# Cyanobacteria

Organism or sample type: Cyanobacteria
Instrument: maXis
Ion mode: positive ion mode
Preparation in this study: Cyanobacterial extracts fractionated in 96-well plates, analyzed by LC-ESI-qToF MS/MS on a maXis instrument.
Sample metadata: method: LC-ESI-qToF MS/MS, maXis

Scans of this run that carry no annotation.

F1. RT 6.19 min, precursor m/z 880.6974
288.133:111 300.186:124 415.203:103 509.225:107 694.409:111 790.458:151 811.677:107 812.478:883 813.475:999 814.482:243

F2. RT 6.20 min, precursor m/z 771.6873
192.090:856 217.127:874 265.303:839 321.216:839 422.717:839 436.245:803 496.921:821 574.112:839 612.732:910 769.404:999

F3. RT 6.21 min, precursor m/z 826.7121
288.160:746 414.719:642 478.277:500 704.384:623 707.435:999 708.443:811 726.455:461 764.493:539 765.491:811 808.481:630

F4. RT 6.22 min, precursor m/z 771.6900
123.082:666 154.128:738 313.207:738 315.219:999 367.132:753 368.208:825 469.263:724 475.261:695 541.228:666 722.249:724

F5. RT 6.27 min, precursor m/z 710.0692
424.257:153 477.250:101 477.758:171 481.243:999 481.744:559 482.241:756 482.743:463 483.240:303 484.249:146 485.243:130

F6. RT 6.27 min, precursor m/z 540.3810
294.174:353 312.181:314 388.219:314 424.193:906 425.192:303 426.191:223 436.189:178 494.233:999 495.237:294 496.235:282

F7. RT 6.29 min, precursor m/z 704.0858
248.121:139 249.121:54 257.128:62 475.260:999 475.763:582 476.259:809 476.761:428 477.260:184 477.758:122 478.258:53

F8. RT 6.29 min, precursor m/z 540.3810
294.171:192 312.183:332 313.187:159 388.217:194 389.208:150 424.189:999 425.192:309 436.192:177 494.233:844 495.237:204

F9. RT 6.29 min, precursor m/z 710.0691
456.285:340 477.263:250 478.257:231 481.241:999 481.745:461 482.242:588 482.744:275 483.247:571 483.758:314 484.744:258

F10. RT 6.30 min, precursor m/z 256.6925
109.100:362 185.017:362 189.164:325 198.977:325 211.090:350 220.073:318 226.986:325 240.093:999 248.129:331 249.177:400

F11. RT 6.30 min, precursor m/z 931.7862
475.259:129 475.761:55 476.258:65 476.762:46 478.270:999 479.272:247 480.268:273 481.270:45 703.894:22

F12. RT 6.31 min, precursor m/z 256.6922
107.052:738 109.102:906 123.078:906 133.090:814 163.144:876 207.174:999 207.196:768 213.979:738 219.100:722 247.083:784

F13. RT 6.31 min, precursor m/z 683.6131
135.120:291 211.092:252 243.857:228 283.227:325 452.160:233 476.257:509 476.775:242 478.271:999 481.286:252 597.319:291

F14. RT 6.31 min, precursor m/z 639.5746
126.996:400 172.048:400 242.101:409 316.179:409 324.251:436 414.723:999 415.222:563 486.172:418 514.281:409 561.223:409

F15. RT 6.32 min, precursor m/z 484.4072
280.106:50 436.223:47 452.254:127 453.262:109 454.253:53 455.265:36 480.265:60 481.270:999 482.275:380 482.765:32

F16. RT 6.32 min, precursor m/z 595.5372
163.113:621 164.106:999 249.161:634 294.163:609 296.221:585 308.056:585 436.192:609 452.232:572 475.270:658 482.191:572

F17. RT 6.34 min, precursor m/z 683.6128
195.069:662 212.163:624 311.161:699 371.170:599 384.170:587 453.240:599 476.195:674 478.261:999 480.272:674 483.285:599

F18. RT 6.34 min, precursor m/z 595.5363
203.104:999 217.189:818 261.091:799 336.091:872 346.149:908 362.197:836 371.189:927 423.155:854 478.274:927 509.271:963

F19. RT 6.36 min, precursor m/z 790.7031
180.101:120 214.142:155 283.200:604 284.203:90 297.217:226 311.196:254 312.196:109 325.207:93 424.278:222 788.477:999

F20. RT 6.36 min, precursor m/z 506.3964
108.094:463 166.123:554 192.100:999 196.166:481 287.148:463 319.080:472 422.206:518 432.725:545 504.246:509 504.283:654

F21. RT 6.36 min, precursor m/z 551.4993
207.168:450 289.161:468 333.139:450 338.679:441 466.254:693 480.270:999 482.270:477 507.208:549 523.832:477 534.506:477

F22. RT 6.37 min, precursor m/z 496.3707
154.041:157 182.037:414 184.030:139 200.047:294 207.176:126 226.951:142 242.057:344 466.238:113 493.243:276 494.242:999

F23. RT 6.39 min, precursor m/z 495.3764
154.041:498 158.967:194 203.107:190 240.207:198 314.148:214 458.806:202 464.269:284 492.234:999 492.282:311 493.234:591

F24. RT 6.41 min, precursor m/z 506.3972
148.071:161 164.070:166 164.106:445 192.100:999 193.109:387 261.175:240 392.261:178 426.288:166 434.240:217 504.249:168

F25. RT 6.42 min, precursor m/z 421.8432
164.103:107 224.199:97 281.109:133 376.239:85 389.293:88 394.251:83 406.248:74 419.179:128 419.275:999 420.279:232

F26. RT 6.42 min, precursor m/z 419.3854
134.976:574 165.091:669 190.082:648 246.127:669 281.110:999 293.135:818 339.199:563 352.695:648 371.217:574 386.256:775

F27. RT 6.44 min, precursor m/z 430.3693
152.106:426 155.088:472 168.984:449 194.081:449 395.254:612 396.251:581 396.877:410 405.237:457 427.290:410 428.269:999

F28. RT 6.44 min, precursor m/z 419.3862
147.098:487 166.089:453 173.133:555 214.063:512 281.113:845 293.133:999 335.238:470 351.224:512 388.291:512 417.202:606

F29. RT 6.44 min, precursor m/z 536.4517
266.062:317 295.168:359 369.155:323 424.196:999 442.198:371 490.269:389 494.234:604 500.383:341 529.750:299 533.342:305

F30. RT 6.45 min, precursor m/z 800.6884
194.114:161 212.128:121 228.158:384 297.216:999 298.219:245 325.209:550 438.296:646 439.297:143 466.281:109 682.435:114
